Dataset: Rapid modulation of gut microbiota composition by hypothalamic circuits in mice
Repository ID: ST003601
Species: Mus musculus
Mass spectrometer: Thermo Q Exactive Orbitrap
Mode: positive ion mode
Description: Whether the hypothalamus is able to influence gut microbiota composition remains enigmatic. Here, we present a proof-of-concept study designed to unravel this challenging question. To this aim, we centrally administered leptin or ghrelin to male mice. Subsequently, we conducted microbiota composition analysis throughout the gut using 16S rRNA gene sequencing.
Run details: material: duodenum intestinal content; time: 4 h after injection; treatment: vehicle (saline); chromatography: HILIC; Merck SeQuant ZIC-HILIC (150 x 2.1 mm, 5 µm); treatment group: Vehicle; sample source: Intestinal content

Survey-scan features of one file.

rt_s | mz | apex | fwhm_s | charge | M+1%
569 | 171.1127 | 9.5e4 | 32 | - | -
569 | 172.9563 | 9.1e4 | 61 | - | -
569 | 132.0770 | 7.7e4 | 32 | - | -
569 | 115.0632 | 7.4e4 | 42 | - | -
569 | 81.0252 | 6.5e4 | 71 | - | -
569 | 152.0817 | 5.4e4 | 23 | - | -
569 | 110.0600 | 5.2e4 | 16 | - | -
569 | 102.1277 | 4.7e4 | 19 | - | -
572 | 295.1285 | 7.8e5 | 13 | - | -
572 | 614.3502 | 5.9e5 | 19 | - | -
572 | 397.2441 | 4.6e5 | 19 | - | -
572 | 333.1949 | 4.0e5 | 19 | - | -
572 | 190.1073 | 3.6e5 | 10 | - | -
572 | 456.2810 | 3.3e5 | 16 | - | -
572 | 215.1388 | 3.2e5 | 29 | - | -
572 | 460.2761 | 2.7e5 | 26 | - | -
572 | 174.1124 | 2.4e5 | 16 | - | -
572 | 330.2020 | 2.2e5 | 19 | - | -
572 | 423.2596 | 1.8e5 | 19 | - | -
572 | 391.1995 | 1.2e5 | 29 | - | -
572 | 184.9854 | 1.0e5 | 36 | - | -
572 | 167.0815 | 1.0e5 | 29 | - | -
572 | 213.1232 | 9.5e4 | 23 | - | -
572 | 543.3126 | 8.9e4 | 23 | - | -
572 | 810.5993 | 6.7e4 | 42 | - | -
572 | 189.1299 | 6.3e4 | 26 | - | -
572 | 100.0392 | 5.4e4 | 42 | - | -
575 | 118.0516 | 1.5e6 | 10 | - | -
575 | 118.0953 | 6.7e5 | 10 | - | -
575 | 142.0862 | 3.2e5 | 19 | - | -
575 | 380.2289 | 2.8e5 | 13 | - | -
575 | 421.2438 | 2.7e5 | 10 | - | -
575 | 82.0418 | 2.1e5 | 147 | - | -
575 | 102.0662 | 2.0e5 | 67 | - | -
575 | 423.2230 | 1.7e5 | 13 | - | -
575 | 128.0705 | 1.4e5 | 74 | - | -
575 | 504.3021 | 9.9e4 | 39 | - | -
575 | 153.0658 | 9.1e4 | 55 | - | -
575 | 110.0545 | 8.0e4 | 36 | - | -
575 | 83.0668 | 6.1e4 | 39 | - | -
575 | 97.0760 | 5.0e4 | 29 | - | -
578 | 387.2232 | 1.3e6 | 13 | - | -
578 | 304.1862 | 7.2e5 | 32 | - | -
578 | 405.2338 | 6.5e5 | 13 | - | -
578 | 561.3238 | 5.9e5 | 10 | - | -
578 | 159.1127 | 5.6e5 | 13 | - | -
578 | 416.2499 | 5.2e5 | 23 | 1 | 12
578 | 136.0427 | 4.5e5 | 13 | - | -
578 | 123.1026 | 4.5e5 | 13 | - | -
578 | 247.1285 | 4.3e5 | 19 | - | -
578 | 292.1321 | 3.4e5 | 23 | - | -
578 | 403.2182 | 3.2e5 | 13 | - | -
578 | 430.2655 | 2.8e5 | 23 | - | -
578 | 703.3198 | 2.8e5 | 13 | - | -
578 | 382.1967 | 2.4e5 | 19 | - | -
578 | 96.0808 | 2.1e5 | 13 | - | -
578 | 396.2236 | 1.9e5 | 10 | - | -
578 | 130.1087 | 1.8e5 | 36 | - | -
578 | 127.0865 | 1.4e5 | 52 | - | -
578 | 513.3022 | 1.2e5 | 16 | - | -
578 | 106.0520 | 1.2e5 | 39 | - | -
578 | 125.1071 | 1.1e5 | 55 | - | -
578 | 227.1388 | 1.1e5 | 26 | - | -
578 | 184.0731 | 1.0e5 | 26 | - | -
578 | 474.2552 | 1.0e5 | 16 | - | -
578 | 306.2787 | 9.9e4 | 39 | - | -
578 | 169.0971 | 8.0e4 | 26 | - | -
578 | 151.0965 | 7.9e4 | 32 | - | -
578 | 152.1070 | 7.6e4 | 36 | - | -
578 | 200.1645 | 6.6e4 | 26 | - | -
578 | 212.1491 | 6.6e4 | 26 | - | -
578 | 89.0708 | 5.6e4 | 26 | - | -
578 | 68.0496 | 4.8e4 | 26 | - | -
582 | 359.2283 | 5.2e5 | 16 | - | -
582 | 118.1196 | 4.1e5 | 19 | - | -
582 | 276.1338 | 4.1e5 | 10 | - | -
582 | 120.0556 | 3.2e5 | 132 | - | -
582 | 286.1757 | 3.1e5 | 29 | - | -
582 | 401.2390 | 2.3e5 | 16 | - | -
582 | 160.1332 | 1.9e5 | 64 | - | -
582 | 124.1052 | 1.8e5 | 23 | - | -
582 | 201.1231 | 1.7e5 | 36 | - | -
582 | 520.2768 | 1.6e5 | 19 | - | -
582 | 195.1227 | 1.5e5 | 58 | - | -
582 | 521.5116 | 1.5e5 | 55 | - | -
582 | 557.3287 | 1.0e5 | 19 | - | -
582 | 84.0663 | 9.9e4 | 42 | - | -
582 | 131.1623 | 9.5e4 | 42 | - | -
582 | 70.0652 | 8.0e4 | 19 | - | -
582 | 180.1017 | 7.6e4 | 23 | - | -
582 | 95.0634 | 6.3e4 | 22 | - | -
585 | 316.1863 | 1.1e6 | 13 | - | -
585 | 272.1600 | 6.5e5 | 13 | - | -
585 | 399.2709 | 6.4e5 | 16 | - | -
585 | 361.2078 | 4.1e5 | 48 | - | -
585 | 472.2761 | 4.0e5 | 16 | - | -
585 | 458.2605 | 3.7e5 | 16 | - | -
585 | 243.1337 | 2.6e5 | 10 | - | -
585 | 486.2914 | 2.4e5 | 19 | - | -
585 | 242.1496 | 2.4e5 | 13 | - | -
585 | 294.1808 | 2.4e5 | 16 | - | -
585 | 338.1706 | 2.3e5 | 23 | - | -
585 | 490.2867 | 1.7e5 | 29 | - | -
585 | 376.1860 | 1.3e5 | 23 | - | -
585 | 492.2458 | 1.3e5 | 26 | - | -
585 | 173.1285 | 1.3e5 | 23 | - | -
585 | 502.4983 | 1.0e5 | 45 | - | -
585 | 488.2704 | 7.7e4 | 16 | - | -
585 | 518.2814 | 6.5e4 | 23 | - | -
588 | 294.1444 | 1.2e6 | 13 | - | -
588 | 343.1972 | 1.0e6 | 16 | - | -
588 | 279.1336 | 1.0e6 | 13 | - | -
588 | 144.9821 | 9.4e5 | 131 | - | -
588 | 148.0603 | 8.9e5 | 13 | - | -
588 | 116.0818 | 8.0e5 | 13 | - | -
588 | 182.9851 | 7.5e5 | 67 | - | -
588 | 334.1966 | 4.5e5 | 13 | - | -
588 | 462.2372 | 3.8e5 | 13 | - | -
588 | 88.0393 | 3.3e5 | 80 | - | -
588 | 371.2649 | 3.2e5 | 10 | - | -
588 | 306.1445 | 3.1e5 | 10 | - | -
588 | 377.1816 | 2.5e5 | 16 | - | -
588 | 86.0599 | 2.0e5 | 67 | - | -
588 | 531.3119 | 2.0e5 | 54 | - | -
588 | 139.0502 | 1.9e5 | 29 | - | -
588 | 454.2655 | 1.3e5 | 45 | - | -
588 | 197.0008 | 1.3e5 | 55 | - | -
588 | 487.2870 | 1.2e5 | 16 | - | -
588 | 142.1105 | 9.2e4 | 32 | - | -
588 | 156.0765 | 8.6e4 | 29 | - | -
588 | 156.1383 | 7.7e4 | 42 | - | -
588 | 300.2012 | 7.1e4 | 32 | - | -
588 | 123.0855 | 7.1e4 | 26 | - | -
588 | 96.0444 | 6.6e4 | 36 | - | -
588 | 124.0758 | 4.8e4 | 42 | - | -
591 | 261.1442 | 7.3e5 | 10 | - | -
591 | 83.0629 | 6.7e5 | 58 | - | -
591 | 587.3031 | 5.5e5 | 13 | - | -
591 | 332.1811 | 4.3e5 | 29 | - | -
591 | 447.2441 | 1.9e5 | 32 | - | -
591 | 142.1226 | 1.8e5 | 36 | - | -
591 | 476.2711 | 1.2e5 | 16 | - | -
591 | 389.2025 | 1.2e5 | 13 | - | -
591 | 173.0921 | 1.1e5 | 52 | - | -
591 | 432.2446 | 1.1e5 | 16 | - | -
591 | 82.0526 | 9.3e4 | 81 | - | -
591 | 224.0116 | 7.8e4 | 32 | - | -
594 | 191.1049 | 1.2e6 | 13 | - | -
594 | 132.0808 | 3.0e5 | 16 | - | -
594 | 162.1055 | 2.9e5 | 13 | - | -
594 | 419.2508 | 2.7e5 | 10 | - | -
594 | 555.3150 | 2.7e5 | 13 | - | -
594 | 531.2781 | 1.9e5 | 19 | - | -
594 | 204.0865 | 1.2e5 | 26 | - | -
598 | 388.2182 | 9.3e5 | 16 | - | -
598 | 331.1974 | 6.3e5 | 26 | - | -
598 | 324.1562 | 5.5e5 | 19 | - | -
598 | 534.3253 | 4.1e5 | 16 | - | -
601 | 192.1021 | 2.3e5 | 22 | - | -
601 | 80.0495 | 2.0e5 | 93 | - | -
601 | 92.0368 | 1.1e5 | 93 | - | -
604 | 231.1454 | 6.8e5 | 16 | - | -
604 | 156.0420 | 6.1e5 | 13 | - | -
604 | 257.1474 | 4.8e5 | 13 | - | -
604 | 92.0019 | 1.3e5 | 16 | - | -
604 | 75.0998 | 1.0e5 | 61 | - | -
607 | 317.1817 | 8.9e5 | 19 | - | -
607 | 146.9803 | 4.8e5 | 134 | - | -
607 | 362.1912 | 1.8e5 | 10 | - | -
607 | 473.2707 | 1.5e5 | 16 | - | -
607 | 101.0710 | 1.1e5 | 35 | - | -
610 | 434.1889 | 1.1e6 | 10 | - | -
610 | 177.1345 | 1.0e6 | 10 | - | -
610 | 152.0705 | 9.5e5 | 16 | - | -
610 | 117.0676 | 9.4e5 | 10 | - | -
610 | 116.0651 | 7.6e5 | 10 | - | -
610 | 489.2662 | 4.7e5 | 10 | - | -
610 | 233.1493 | 3.4e5 | 10 | - | -
610 | 402.2342 | 2.5e5 | 22 | - | -
610 | 388.2535 | 7.8e4 | 16 | - | -
614 | 75.0756 | 1.2e6 | 13 | - | -
614 | 320.1811 | 5.8e5 | 19 | - | -
614 | 161.0919 | 4.9e5 | 16 | - | -
614 | 347.1918 | 3.5e5 | 19 | - | -
614 | 517.2979 | 3.4e5 | 13 | - | -
614 | 60.0810 | 3.1e5 | 22 | - | -
614 | 387.2237 | 2.1e5 | 16 | - | -
614 | 417.2337 | 1.9e5 | 19 | - | -
614 | 787.6035 | 1.4e5 | 16 | - | -
614 | 302.1706 | 1.1e5 | 19 | - | -
614 | 414.2340 | 1.1e5 | 48 | - | -
614 | 703.5725 | 8.0e4 | 16 | - | -
617 | 246.1445 | 1.6e6 | 13 | - | -
617 | 115.0867 | 1.2e6 | 13 | - | -
617 | 407.1591 | 5.4e5 | 13 | - | -
617 | 122.0269 | 4.2e5 | 54 | - | -
617 | 260.1601 | 3.3e5 | 10 | - | -
617 | 418.2282 | 2.2e5 | 10 | - | -
617 | 173.0921 | 1.6e5 | 13 | - | -
617 | 201.1232 | 1.6e5 | 16 | - | -
617 | 226.1182 | 1.4e5 | 22 | - | -
617 | 555.3130 | 1.4e5 | 22 | - | -
617 | 437.2027 | 1.4e5 | 16 | - | -
617 | 81.0252 | 8.0e4 | 61 | - | -
620 | 141.0658 | 1.5e6 | 19 | - | -
620 | 128.0705 | 1.3e6 | 13 | - | -
620 | 79.9897 | 9.6e5 | 13 | - | -
620 | 165.0770 | 8.1e5 | 192 | - | -
620 | 79.0291 | 7.5e5 | 144 | - | -
620 | 515.2818 | 7.3e5 | 19 | 1 | 29
620 | 108.0682 | 6.9e5 | 240 | - | -
620 | 387.2597 | 3.6e5 | 13 | - | -
620 | 334.1394 | 3.5e5 | 13 | - | -
620 | 247.1286 | 3.5e5 | 10 | - | -
620 | 112.0505 | 2.8e5 | 83 | - | -
620 | 391.2179 | 2.4e5 | 38 | - | -
620 | 168.0764 | 2.0e5 | 19 | - | -
620 | 83.0644 | 2.0e5 | 13 | - | -
620 | 318.1658 | 1.9e5 | 41 | - | -
620 | 408.3103 | 1.9e5 | 141 | - | -
620 | 354.1654 | 1.9e5 | 19 | - | -
620 | 257.1605 | 1.4e5 | 16 | - | -
620 | 782.5678 | 1.3e5 | 16 | - | -
620 | 329.3238 | 1.3e5 | 35 | - | -
620 | 93.0447 | 8.8e4 | 54 | - | -
620 | 306.2789 | 8.4e4 | 13 | - | -
623 | 262.1281 | 1.2e6 | 16 | - | -
623 | 105.0423 | 1.1e6 | 25 | - | -
623 | 219.1337 | 9.9e5 | 13 | - | -
623 | 130.1591 | 9.3e5 | 76 | 1 | 14
623 | 196.0968 | 8.4e5 | 10 | - | -
623 | 309.1376 | 7.8e5 | 13 | 1 | 20
623 | 94.0526 | 6.7e5 | 353 | - | -
623 | 67.0418 | 6.6e5 | 211 | - | -
623 | 274.0223 | 3.4e5 | 19 | - | -
623 | 200.1642 | 3.0e5 | 32 | - | -
623 | 66.0340 | 2.9e5 | 545 | - | -
623 | 127.0864 | 2.4e5 | 22 | - | -
623 | 373.2078 | 2.3e5 | 19 | - | -
623 | 377.2026 | 2.3e5 | 22 | - | -
623 | 152.0649 | 2.1e5 | 96 | - | -
623 | 444.2446 | 1.9e5 | 19 | - | -
623 | 502.4979 | 1.7e5 | 32 | - | -
623 | 108.0575 | 1.2e5 | 57 | - | -
623 | 400.2182 | 1.2e5 | 13 | - | -
623 | 128.1071 | 1.0e5 | 44 | - | -
623 | 389.2021 | 9.7e4 | 22 | - | -
623 | 115.0633 | 8.5e4 | 13 | - | -
626 | 106.0862 | 6.4e5 | 9 | - | -
626 | 162.0601 | 5.8e5 | 22 | - | -
626 | 134.0812 | 5.7e5 | 22 | - | -
626 | 88.1121 | 5.6e5 | 32 | - | -
626 | 132.0963 | 4.2e5 | 19 | - | -
626 | 194.1175 | 1.9e5 | 96 | - | -
626 | 142.1227 | 1.7e5 | 32 | - | -
626 | 428.2859 | 1.7e5 | 16 | - | -
626 | 145.1336 | 1.1e5 | 41 | - | -
629 | 162.1255 | 8.5e5 | 16 | - | -
629 | 162.1699 | 8.1e5 | 19 | - | -
629 | 290.1706 | 7.7e5 | 22 | - | -
629 | 357.2488 | 7.1e5 | 16 | 1 | 21
629 | 178.0865 | 4.4e5 | 13 | - | -
629 | 276.1550 | 4.3e5 | 19 | - | -
629 | 144.0653 | 3.9e5 | 25 | - | -
629 | 60.0808 | 2.9e5 | 25 | - | -
629 | 155.1180 | 1.5e5 | 48 | - | -
629 | 82.0526 | 1.1e5 | 61 | - | -
633 | 74.0964 | 1.4e6 | 86 | - | -
633 | 103.0390 | 1.4e6 | 19 | - | -
633 | 84.0807 | 1.2e6 | 16 | - | -
633 | 184.0941 | 5.2e5 | 13 | - | -
633 | 60.0801 | 3.4e5 | 13 | - | -
633 | 60.0811 | 3.2e5 | 19 | - | -
633 | 432.2448 | 2.4e5 | 19 | - | -
633 | 323.2174 | 2.0e5 | 16 | - | -
633 | 357.3553 | 1.4e5 | 35 | - | -
633 | 100.1117 | 1.1e5 | 32 | - | -
633 | 112.0756 | 1.1e5 | 22 | - | -
636 | 162.0993 | 6.9e5 | 22 | - | -
636 | 260.1602 | 4.4e5 | 19 | - | -
636 | 116.1069 | 4.2e5 | 25 | - | -
636 | 162.0914 | 2.8e5 | 25 | - | -
636 | 130.1227 | 2.3e5 | 57 | - | -
636 | 106.0685 | 2.1e5 | 25 | - | -
636 | 106.0523 | 1.4e5 | 32 | - | -
636 | 780.3534 | 1.0e5 | 28 | - | -
639 | 303.1659 | 1.1e6 | 13 | - | -
639 | 162.1236 | 1.0e6 | 25 | - | -
639 | 132.0968 | 6.0e5 | 35 | - | -
639 | 96.0444 | 4.5e5 | 19 | - | -
639 | 156.0422 | 4.3e5 | 29 | - | -
639 | 126.0549 | 3.3e5 | 51 | - | -
639 | 92.1102 | 2.8e5 | 51 | - | -
639 | 123.0967 | 1.9e5 | 51 | - | -
639 | 87.0998 | 1.5e5 | 48 | - | -
642 | 284.0292 | 7.5e5 | 10 | - | -
642 | 80.0085 | 6.2e5 | 10 | - | -
642 | 79.9863 | 5.1e5 | 22 | - | -
642 | 112.8957 | 5.1e5 | 19 | - | -
642 | 205.1183 | 4.6e5 | 10 | - | -
642 | 121.0162 | 3.2e5 | 16 | - | -
645 | 458.7697 | 1.6e6 | 13 | - | -
645 | 542.7316 | 9.7e5 | 13 | - | -
645 | 80.9867 | 8.4e5 | 22 | - | -
645 | 132.0654 | 4.3e5 | 28 | - | -
645 | 117.0658 | 4.0e5 | 19 | - | -
645 | 626.6924 | 3.8e5 | 13 | - | -
645 | 126.9207 | 3.3e5 | 13 | - | -
645 | 63.0573 | 2.6e5 | 10 | - | -
645 | 114.8928 | 1.9e5 | 13 | - | -
649 | 376.8062 | 9.0e5 | 13 | - | -
649 | 187.1076 | 8.3e5 | 22 | - | -
649 | 190.9119 | 2.4e5 | 16 | - | -
649 | 132.1421 | 2.2e5 | 51 | - | -
649 | 710.6533 | 1.8e5 | 13 | - | -
649 | 139.9147 | 1.4e5 | 19 | - | -
649 | 118.0750 | 1.4e5 | 26 | - | -
649 | 106.9506 | 1.3e5 | 16 | - | -
649 | 210.1124 | 1.1e5 | 19 | - | -
649 | 81.0335 | 1.0e5 | 26 | - | -
652 | 138.1157 | 4.5e5 | 51 | - | -
652 | 133.0989 | 3.7e5 | 48 | - | -
652 | 111.0441 | 3.6e5 | 22 | - | -
652 | 152.0222 | 3.2e5 | 26 | - | -
652 | 138.0486 | 2.9e5 | 26 | - | -
652 | 105.0692 | 6.6e4 | 19 | - | -
655 | 133.0317 | 1.2e6 | 32 | - | -
655 | 152.0540 | 7.7e5 | 35 | - | -
655 | 70.0652 | 7.1e5 | 32 | - | -
655 | 87.0441 | 5.1e5 | 26 | - | -
655 | 61.0399 | 4.7e5 | 67 | - | -
655 | 146.1653 | 4.7e5 | 35 | - | -
655 | 129.1046 | 4.3e5 | 29 | - | -
655 | 101.0598 | 3.3e5 | 38 | - | -
655 | 80.0096 | 3.2e5 | 13 | - | -
655 | 144.0809 | 2.6e5 | 29 | - | -
655 | 206.1174 | 2.5e5 | 22 | - | -
655 | 306.1656 | 2.2e5 | 22 | - | -
655 | 172.1329 | 1.9e5 | 26 | - | -
655 | 142.0861 | 1.9e5 | 57 | - | -
655 | 168.0767 | 1.8e5 | 26 | - | -
655 | 116.0662 | 1.7e5 | 16 | - | -
655 | 158.0679 | 1.4e5 | 32 | - | -
655 | 83.0648 | 1.4e5 | 26 | - | -
655 | 117.0677 | 1.2e5 | 22 | - | -
655 | 226.1184 | 1.0e5 | 26 | - | -
655 | 204.0865 | 8.6e4 | 19 | - | -
655 | 151.0582 | 8.6e4 | 19 | - | -
655 | 190.0860 | 6.8e4 | 19 | - | -
658 | 310.1757 | 8.1e5 | 16 | - | -
658 | 121.0647 | 5.2e5 | 19 | - | -
658 | 284.1602 | 4.8e5 | 16 | - | -
658 | 132.0978 | 4.4e5 | 19 | - | -
658 | 128.0705 | 3.8e5 | 48 | - | -
658 | 157.0972 | 3.2e5 | 16 | - | -
658 | 103.0865 | 2.5e5 | 16 | - | -
658 | 116.0748 | 1.6e5 | 29 | - | -
658 | 140.0705 | 9.6e4 | 32 | - | -
658 | 156.1018 | 9.5e4 | 13 | - | -
658 | 177.0871 | 7.8e4 | 16 | - | -
658 | 154.0862 | 7.7e4 | 19 | - | -
661 | 148.0038 | 1.4e6 | 13 | - | -
661 | 86.0600 | 4.8e5 | 32 | - | -
661 | 160.0757 | 3.3e5 | 51 | - | -
661 | 113.0709 | 1.8e5 | 61 | - | -
661 | 139.0865 | 1.5e5 | 32 | - | -
661 | 448.2396 | 1.3e5 | 13 | - | -
661 | 149.0596 | 9.5e4 | 19 | - | -
661 | 176.0918 | 8.7e4 | 16 | - | -
661 | 191.1024 | 8.5e4 | 19 | - | -
661 | 165.0547 | 8.0e4 | 16 | - | -
661 | 116.1038 | 7.1e4 | 26 | - | -
665 | 147.1127 | 1.6e6 | 13 | - | -
665 | 162.0760 | 1.6e6 | 13 | - | -
665 | 215.0695 | 1.2e6 | 10 | - | -
665 | 136.0618 | 1.2e6 | 199 | - | -
665 | 402.2344 | 1.1e6 | 19 | - | -
665 | 203.1390 | 8.4e5 | 45 | - | -
665 | 432.2449 | 6.3e5 | 13 | - | -
665 | 245.1858 | 5.1e5 | 16 | - | -
665 | 114.0550 | 2.1e5 | 38 | - | -
665 | 103.0542 | 1.8e5 | 51 | - | -
665 | 155.0687 | 1.7e5 | 26 | - | -
665 | 129.1022 | 1.4e5 | 57 | - | -
665 | 172.0966 | 1.2e5 | 19 | - | -
665 | 190.1266 | 1.1e5 | 19 | - | -
665 | 125.1075 | 8.3e4 | 19 | - | -
665 | 112.0757 | 7.8e4 | 19 | - | -
668 | 74.0965 | 1.4e6 | 32 | - | -
668 | 502.2617 | 7.6e5 | 16 | - | -
668 | 329.1816 | 7.1e5 | 13 | - | -
668 | 213.1232 | 5.7e5 | 13 | - | -
668 | 347.1922 | 4.3e5 | 16 | - | -
668 | 758.5688 | 3.7e5 | 19 | 1 | 48
668 | 342.1655 | 2.7e5 | 13 | - | -
668 | 276.1551 | 1.8e5 | 13 | - | -
668 | 195.1227 | 1.3e5 | 35 | - | -
668 | 782.5690 | 1.2e5 | 10 | - | -
671 | 241.1544 | 1.5e6 | 29 | 1 | 17
671 | 688.1553 | 4.6e5 | 19 | - | -
